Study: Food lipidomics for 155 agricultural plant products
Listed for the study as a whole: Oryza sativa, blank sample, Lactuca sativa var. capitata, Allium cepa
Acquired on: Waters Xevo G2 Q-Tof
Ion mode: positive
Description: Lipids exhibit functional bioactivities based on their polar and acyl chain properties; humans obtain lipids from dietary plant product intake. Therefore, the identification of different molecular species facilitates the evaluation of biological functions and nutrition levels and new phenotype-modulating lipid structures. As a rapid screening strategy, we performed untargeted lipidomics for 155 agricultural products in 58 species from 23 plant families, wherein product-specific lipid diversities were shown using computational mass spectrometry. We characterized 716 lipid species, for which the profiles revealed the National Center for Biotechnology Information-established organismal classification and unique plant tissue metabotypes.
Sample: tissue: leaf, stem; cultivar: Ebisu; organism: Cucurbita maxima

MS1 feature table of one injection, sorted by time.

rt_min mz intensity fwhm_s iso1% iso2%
9.03 410.387 4.8e2 8 - -
9.03 784.580 4.7e2 5 - -
9.03 880.614 4.4e2 4 - -
9.03 1004.790 3.0e2 4 - -
9.03 706.643 1.2e3 4 - -
9.03 411.391 6.6e2 4 - -
9.03 804.771 6.0e2 8 - -
9.03 756.528 3.8e2 7 - -
9.03 1034.820 3.7e2 4 - -
9.03 279.169 3.1e2 3 - -
9.04 190.957 8.3e2 7 - -
9.04 714.487 6.3e2 5 - -
9.04 671.462 4.0e2 3 - -
9.04 990.843 3.0e2 3 - -
9.04 1023.892 1.4e3 5 - -
9.04 1020.797 7.7e2 4 - -
9.04 778.729 5.7e2 1 - -
9.04 893.552 5.3e2 3 - -
9.04 712.507 4.3e2 3 - -
9.04 778.502 4.0e2 3 - -
9.04 427.378 3.6e2 9 - -
9.04 892.529 3.4e2 2 - -
9.05 409.383 1.4e3 4 - -
9.05 536.428 1.3e3 4 55 -
9.05 1032.825 7.8e2 7 - -
9.05 1024.910 7.4e2 5 - -
9.05 844.795 6.7e2 4 - -
9.05 1003.793 5.0e2 4 - -
9.05 1023.822 1.1e3 10 - -
9.05 188.958 1.1e3 6 - -
9.05 707.653 9.2e2 5 - -
9.05 1064.925 5.0e2 3 - -
9.05 1034.840 3.9e2 4 - -
9.05 816.767 3.4e2 4 - -
9.05 907.519 3.3e2 3 - -
9.05 778.546 3.3e2 3 - -
9.07 779.751 7.9e2 3 - -
9.07 864.807 7.0e2 5 - -
9.07 701.685 5.2e2 5 - -
9.07 1048.822 4.0e2 13 81 -
9.09 706.648 1.0e3 6 - -
9.09 778.741 9.4e2 7 - -
9.09 758.569 3.0e2 3 - -
9.10 894.548 5.6e2 4 - -
9.10 573.494 4.3e2 5 - -
9.10 751.537 3.5e2 5 - -
9.10 207.159 3.4e2 6 - -
9.10 409.386 1.1e3 4 - -
9.10 843.799 6.7e2 4 - -
9.10 1125.878 3.3e2 3 - -
9.11 928.824 8.8e2 2 90 -
9.11 171.150 3.8e2 5 - -
9.13 715.506 3.6e2 3 - -
9.13 1047.844 3.0e2 13 - -
9.13 537.443 1.3e3 9 - -
9.13 149.930 9.4e2 22 - -
9.13 870.805 6.4e2 7 - -
9.13 778.548 5.5e2 3 - -
9.13 279.157 3.6e2 6 - -
9.13 1003.814 3.4e2 2 - -
9.13 575.507 3.4e2 4 - -
9.13 892.543 3.3e2 4 - -
9.14 1069.733 6.1e2 4 - -
9.14 671.452 4.1e2 6 - -
9.14 279.162 4.0e2 1 - -
9.14 1046.903 3.6e2 2 - -
9.14 852.805 3.6e2 4 - -
9.14 1019.897 1.4e3 2 - -
9.14 395.365 1.3e3 2 - -
9.14 190.959 1.0e3 3 - -
9.14 676.606 7.7e2 4 - -
9.14 129.103 5.1e2 1 - -
9.14 869.803 3.4e2 1 - -
9.15 1020.885 9.8e2 2 - -
9.15 675.613 9.6e2 5 - -
9.15 1021.914 8.3e2 1 - -
9.15 1069.701 7.2e2 3 - -
9.15 1023.831 5.3e2 3 - -
9.15 675.605 1.0e3 5 - -
9.15 680.632 5.9e2 4 - -
9.15 167.035 5.3e2 2 - -
9.15 1050.853 3.6e2 3 - -
9.15 1067.763 3.3e2 3 - -
9.15 872.566 8.0e2 5 - -
9.15 1004.838 7.5e2 5 - -
9.15 854.781 6.9e2 2 - -
9.15 1067.735 5.5e2 4 103 -
9.15 396.374 4.4e2 5 - -
9.15 842.760 4.0e2 3 - -
9.16 1019.881 1.4e3 4 - -
9.16 714.493 7.5e2 5 - -
9.16 1004.806 6.3e2 5 - -
9.16 1109.930 3.6e2 1 - -
9.17 848.747 1.7e3 7 59 -
9.17 395.360 9.4e2 3 - -
9.17 996.861 3.9e2 5 - -
9.18 871.783 1.1e3 5 - -
9.18 854.818 7.0e2 4 - -
9.18 855.800 6.7e2 5 - -
9.18 691.526 4.4e2 3 - -
